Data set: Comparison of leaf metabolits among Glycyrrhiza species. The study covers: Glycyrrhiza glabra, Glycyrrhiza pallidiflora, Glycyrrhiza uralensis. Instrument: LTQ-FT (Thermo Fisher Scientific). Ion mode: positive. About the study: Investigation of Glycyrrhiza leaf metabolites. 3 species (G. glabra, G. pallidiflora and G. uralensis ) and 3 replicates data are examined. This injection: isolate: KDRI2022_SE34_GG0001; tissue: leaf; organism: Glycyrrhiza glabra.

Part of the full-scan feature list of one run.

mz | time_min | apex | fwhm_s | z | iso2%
409.237 | 46.82 | 2.8e4 | 6 | - | -
230.614 | 46.84 | 2.6e4 | 7 | - | -
463.237 | 46.87 | 5.8e4 | 15 | - | -
269.079 | 46.87 | 5.6e4 | 13 | 1 | -
230.611 | 46.87 | 5.3e4 | 7 | 2 | -
308.001 | 46.87 | 5.0e4 | 31 | - | -
478.206 | 46.87 | 3.3e4 | 10 | - | -
439.235 | 46.89 | 9.6e4 | 10 | 1 | -
449.722 | 46.89 | 6.0e4 | 17 | 2 | -
327.123 | 46.89 | 5.1e4 | 19 | - | -
449.736 | 46.89 | 4.9e4 | 16 | - | -
228.133 | 46.89 | 4.7e4 | 7 | - | -
228.137 | 46.89 | 4.5e4 | 14 | - | -
367.227 | 46.89 | 4.3e4 | 11 | - | -
230.615 | 46.89 | 4.3e4 | 12 | 2 | -
449.732 | 46.89 | 3.8e4 | 20 | - | -
219.620 | 46.89 | 3.6e4 | 7 | - | -
430.736 | 46.89 | 3.1e4 | 12 | 2 | -
439.206 | 46.91 | 8.7e4 | 14 | - | -
861.449 | 46.91 | 8.7e4 | 14 | 1 | 19
383.185 | 46.91 | 5.8e4 | 8 | - | -
371.185 | 46.91 | 2.9e4 | 8 | - | -
477.189 | 46.91 | 2.7e4 | 22 | - | -
230.617 | 46.94 | 2.7e4 | 11 | - | -
439.199 | 46.96 | 1.4e5 | 11 | 1 | -
461.237 | 46.96 | 9.1e4 | 13 | 1 | -
899.500 | 46.96 | 4.4e4 | 17 | 1 | 27
230.611 | 46.96 | 3.5e4 | 11 | - | -
315.123 | 46.96 | 3.1e4 | 15 | - | -
757.415 | 46.99 | 1.0e5 | 11 | 1 | -
376.038 | 46.99 | 7.5e4 | 12 | - | -
877.455 | 46.99 | 7.2e4 | 6 | 1 | -
228.134 | 46.99 | 6.8e4 | 13 | 2 | -
383.185 | 46.99 | 6.3e4 | 12 | 1 | -
763.385 | 46.99 | 5.3e4 | 11 | 1 | -
816.277 | 46.99 | 4.9e4 | 18 | 1 | 39
814.280 | 46.99 | 4.5e4 | 19 | - | -
228.137 | 46.99 | 4.3e4 | 14 | 2 | -
219.602 | 46.99 | 3.9e4 | 6 | 2 | -
309.998 | 46.99 | 3.9e4 | 27 | - | -
423.181 | 46.99 | 3.9e4 | 8 | - | -
219.606 | 46.99 | 3.7e4 | 13 | - | -
383.149 | 46.99 | 2.8e4 | 9 | - | -
894.463 | 47.01 | 1.2e5 | 14 | 1 | 20
894.498 | 47.01 | 1.1e5 | 11 | 1 | 24
269.082 | 47.04 | 9.4e4 | 7 | - | -
458.282 | 47.08 | 3.5e4 | 8 | - | -
367.227 | 47.08 | 3.1e4 | 10 | - | -
915.446 | 47.11 | 5.1e4 | 28 | 1 | -
1047.523 | 47.11 | 3.8e4 | 21 | 1 | 23
856.544 | 47.13 | 8.6e4 | 13 | 1 | -
845.456 | 47.13 | 5.5e4 | 17 | 1 | 22
735.354 | 47.13 | 5.2e4 | 21 | 1 | -
840.548 | 47.17 | 7.8e4 | 18 | 1 | -
845.487 | 47.19 | 5.3e4 | 17 | 1 | 28
861.482 | 47.19 | 4.3e4 | 6 | - | -
531.236 | 47.23 | 4.5e4 | 17 | 1 | -
439.248 | 47.26 | 6.3e4 | 8 | - | -
235.181 | 47.26 | 4.4e4 | 31 | - | -
489.225 | 47.30 | 1.3e5 | 10 | 1 | -
484.270 | 47.30 | 5.2e4 | 8 | 1 | -
308.001 | 47.30 | 4.3e4 | 13 | - | -
505.199 | 47.30 | 4.2e4 | 10 | 1 | -
859.483 | 47.43 | 8.9e4 | 28 | 1 | 6
378.035 | 47.43 | 6.0e4 | 33 | 1 | 39
340.126 | 47.43 | 2.7e4 | 7 | - | -
442.259 | 47.43 | 2.6e4 | 7 | - | -
353.139 | 47.43 | 2.6e4 | 15 | - | -
339.123 | 47.51 | 1.1e5 | 13 | 1 | -
325.144 | 47.51 | 4.6e4 | 36 | - | -
283.060 | 47.51 | 4.4e4 | 13 | 1 | -
339.115 | 47.51 | 2.7e4 | 13 | 1 | -
413.303 | 47.54 | 5.0e4 | 12 | 1 | -
503.277 | 47.59 | 4.6e4 | 9 | 1 | -
844.492 | 47.62 | 5.6e4 | 26 | - | -
843.471 | 47.62 | 3.8e4 | 10 | 1 | 13
235.181 | 47.68 | 4.2e4 | 12 | 1 | -
323.127 | 47.68 | 3.7e4 | 7 | - | -
665.312 | 47.68 | 2.8e4 | 9 | 1 | -
531.236 | 47.71 | 5.9e4 | 9 | 1 | -
747.430 | 47.71 | 4.5e4 | 12 | 1 | -
854.528 | 47.71 | 3.4e4 | 11 | 1 | -
547.210 | 47.71 | 3.3e4 | 9 | 1 | -
527.298 | 47.74 | 2.7e4 | 10 | 1 | -
267.065 | 47.77 | 3.4e4 | 10 | 1 | -
323.128 | 47.80 | 6.8e4 | 10 | 1 | -
843.471 | 47.80 | 4.4e4 | 16 | - | -
843.441 | 47.80 | 4.2e4 | 28 | - | -
843.488 | 47.85 | 1.4e5 | 29 | - | -
376.038 | 47.88 | 6.0e4 | 21 | 1 | 81
308.001 | 47.88 | 3.8e4 | 29 | - | -
838.533 | 47.88 | 3.6e4 | 15 | 1 | 16
498.322 | 47.97 | 5.8e4 | 14 | 1 | -
503.277 | 47.97 | 4.0e4 | 14 | 1 | -
413.291 | 48.00 | 6.1e4 | 15 | 1 | -
803.617 | 48.00 | 2.6e4 | 10 | 1 | -
414.306 | 48.08 | 3.6e4 | 7 | - | -
308.001 | 48.08 | 3.2e4 | 11 | - | -
842.564 | 48.11 | 4.7e4 | 27 | 1 | -
235.181 | 48.11 | 4.1e4 | 7 | - | -
735.354 | 48.14 | 1.0e5 | 14 | 1 | 15
847.502 | 48.17 | 3.2e4 | 17 | 1 | -
847.520 | 48.20 | 1.1e5 | 18 | 1 | 12
395.222 | 48.20 | 8.0e4 | 6 | 1 | -
376.038 | 48.20 | 5.9e4 | 14 | - | -
757.336 | 48.20 | 3.9e4 | 10 | 1 | 10
519.347 | 48.23 | 7.3e4 | 8 | 1 | -
856.543 | 48.23 | 6.2e4 | 12 | 1 | -
918.590 | 48.23 | 5.2e4 | 8 | 1 | 19
861.449 | 48.23 | 4.0e4 | 10 | 1 | -
861.481 | 48.23 | 3.6e4 | 10 | 1 | 17
407.186 | 48.23 | 3.4e4 | 10 | 1 | -
451.271 | 48.23 | 2.8e4 | 13 | 1 | -
473.230 | 48.26 | 4.6e4 | 20 | 1 | -
451.212 | 48.26 | 2.9e4 | 11 | 1 | -
235.181 | 48.31 | 3.1e4 | 6 | - | -
503.224 | 48.33 | 1.3e5 | 12 | 1 | 4
498.269 | 48.33 | 9.3e4 | 10 | 1 | 3
498.279 | 48.33 | 7.3e4 | 10 | 1 | 4
931.537 | 48.33 | 5.1e4 | 9 | 1 | 23
519.197 | 48.33 | 3.8e4 | 13 | 1 | -
856.292 | 48.33 | 3.3e4 | 10 | 1 | 73
905.489 | 48.36 | 1.0e5 | 19 | 1 | 20
481.259 | 48.36 | 3.0e4 | 10 | 1 | -
983.429 | 48.36 | 2.9e4 | 9 | 1 | 25
376.038 | 48.40 | 6.2e4 | 19 | - | -
378.035 | 48.40 | 5.3e4 | 17 | 1 | -
468.275 | 48.40 | 4.3e4 | 18 | 1 | -
715.433 | 48.40 | 3.1e4 | 12 | 1 | -
900.533 | 48.43 | 5.5e4 | 19 | 1 | 12
413.303 | 48.51 | 5.7e4 | 11 | 1 | -
840.531 | 48.55 | 4.0e4 | 11 | 1 | 15
845.487 | 48.55 | 3.8e4 | 11 | 1 | 18
840.549 | 48.58 | 1.4e5 | 14 | 1 | 15
845.456 | 48.58 | 4.0e4 | 11 | 1 | 13
840.501 | 48.58 | 2.9e4 | 14 | 1 | -
235.181 | 48.64 | 4.6e4 | 13 | 1 | -
376.038 | 48.69 | 6.0e4 | 11 | - | -
1007.557 | 48.69 | 2.9e4 | 19 | 1 | 20
503.224 | 48.80 | 7.3e4 | 23 | 1 | 6
999.467 | 48.80 | 3.9e4 | 12 | 1 | 19
498.269 | 48.82 | 5.1e4 | 14 | 1 | -
983.493 | 48.82 | 4.8e4 | 12 | 1 | 25
498.279 | 48.82 | 4.0e4 | 14 | 1 | -
415.318 | 48.84 | 3.0e4 | 7 | 1 | -
829.492 | 48.87 | 5.4e4 | 12 | 1 | 10
771.506 | 48.89 | 9.9e4 | 11 | 1 | 10
824.554 | 48.89 | 9.1e4 | 12 | 1 | 11
1125.686 | 48.89 | 6.5e4 | 196 | - | -
829.463 | 48.89 | 4.7e4 | 11 | 1 | 11
609.452 | 48.89 | 4.4e4 | 11 | 1 | -
725.448 | 48.92 | 2.8e4 | 22 | 1 | -
824.537 | 48.92 | 2.6e4 | 11 | 1 | -
742.475 | 48.95 | 1.3e5 | 22 | - | -
747.393 | 48.95 | 2.6e4 | 24 | 1 | -
414.306 | 49.07 | 8.0e4 | 14 | 1 | -
413.291 | 49.07 | 7.8e4 | 14 | 1 | -
803.574 | 49.07 | 5.5e4 | 12 | 1 | 16
803.602 | 49.07 | 4.9e4 | 12 | 1 | 23
413.309 | 49.07 | 2.6e4 | 14 | 1 | 48
747.430 | 49.10 | 1.1e5 | 24 | 1 | -
743.478 | 49.10 | 5.4e4 | 22 | - | -
413.298 | 49.10 | 4.0e4 | 18 | 1 | 6
742.438 | 49.10 | 2.8e4 | 24 | 1 | 11
742.461 | 49.14 | 3.2e4 | 22 | 1 | -
1123.648 | 49.14 | 2.9e4 | 124 | - | -
843.488 | 49.17 | 5.8e4 | 26 | 1 | 10
737.370 | 49.25 | 4.3e4 | 12 | 1 | 9
1123.596 | 49.25 | 3.9e4 | 206 | - | -
992.565 | 49.25 | 3.7e4 | 34 | - | -
663.260 | 49.31 | 5.0e4 | 26 | 1 | -
986.607 | 49.38 | 7.0e4 | 34 | 1 | 16
991.562 | 49.38 | 6.4e4 | 34 | - | -
235.177 | 49.38 | 2.6e4 | 107 | - | -
465.319 | 49.55 | 1.3e5 | 17 | 1 | 3
822.538 | 49.55 | 5.3e4 | 12 | 1 | 11
827.447 | 49.55 | 3.6e4 | 15 | 1 | 17
827.477 | 49.55 | 3.1e4 | 17 | 1 | 18
376.038 | 49.58 | 5.7e4 | 46 | 1 | 92
235.181 | 49.58 | 5.4e4 | 103 | - | -
503.241 | 49.64 | 5.0e4 | 11 | 1 | -
309.999 | 49.64 | 2.7e4 | 9 | 1 | -
1124.600 | 49.64 | 2.6e4 | 113 | - | -
308.001 | 49.90 | 3.4e4 | 15 | - | -
515.277 | 49.97 | 7.1e4 | 8 | - | -
311.995 | 50.11 | 4.8e4 | 12 | - | -
540.613 | 50.11 | 4.6e4 | 10 | 3 | -
307.994 | 50.11 | 4.5e4 | 12 | 1 | 81
307.998 | 50.11 | 3.3e4 | 12 | - | -
610.275 | 50.34 | 5.2e4 | 134 | - | -
304.634 | 50.34 | 2.9e4 | 24 | - | -
304.641 | 50.51 | 8.7e4 | 8 | - | -
304.634 | 50.57 | 2.7e4 | 12 | - | -
607.266 | 50.68 | 3.3e4 | 66 | - | -
397.212 | 50.68 | 2.7e4 | 28 | - | -
397.212 | 51.10 | 2.8e4 | 14 | - | -
397.212 | 51.47 | 2.9e4 | 10 | 1 | -
810.373 | 51.53 | 1.0e5 | 176 | 1 | -
304.634 | 51.56 | 3.1e4 | 102 | 2 | -
810.875 | 51.78 | 9.0e4 | 176 | - | -
304.641 | 51.82 | 3.6e4 | 37 | - | -
810.401 | 52.04 | 1.2e5 | 176 | 1 | -
610.260 | 52.04 | 7.1e4 | 174 | - | -
304.641 | 52.24 | 5.4e4 | 31 | - | -
397.212 | 52.24 | 3.8e4 | 45 | - | -
1101.698 | 52.27 | 9.0e4 | 166 | 1 | -
811.922 | 52.27 | 5.4e4 | 74 | - | -
397.212 | 52.37 | 3.0e4 | 8 | 1 | -
304.634 | 52.40 | 2.9e4 | 34 | - | -
610.275 | 52.44 | 4.3e4 | 32 | - | -
397.212 | 52.70 | 3.2e4 | 20 | 1 | -
810.902 | 52.80 | 1.1e5 | 176 | 1 | -
304.642 | 52.83 | 1.2e5 | 8 | 2 | -
1124.717 | 52.83 | 8.1e4 | 10 | - | -
821.410 | 52.83 | 7.1e4 | 24 | 2 | -
811.937 | 52.83 | 6.8e4 | 10 | - | -
405.214 | 52.83 | 4.9e4 | 8 | 2 | -
397.215 | 52.83 | 3.7e4 | 10 | 1 | -
405.465 | 52.83 | 3.6e4 | 8 | - | -
304.645 | 52.83 | 3.5e4 | 8 | 2 | -
304.637 | 52.83 | 3.1e4 | 11 | - | -
810.454 | 52.83 | 3.0e4 | 10 | 2 | -
810.417 | 54.26 | 5.1e4 | 12 | 2 | -
810.417 | 54.83 | 4.9e4 | 12 | 2 | -
810.417 | 55.61 | 6.5e4 | 13 | 2 | -
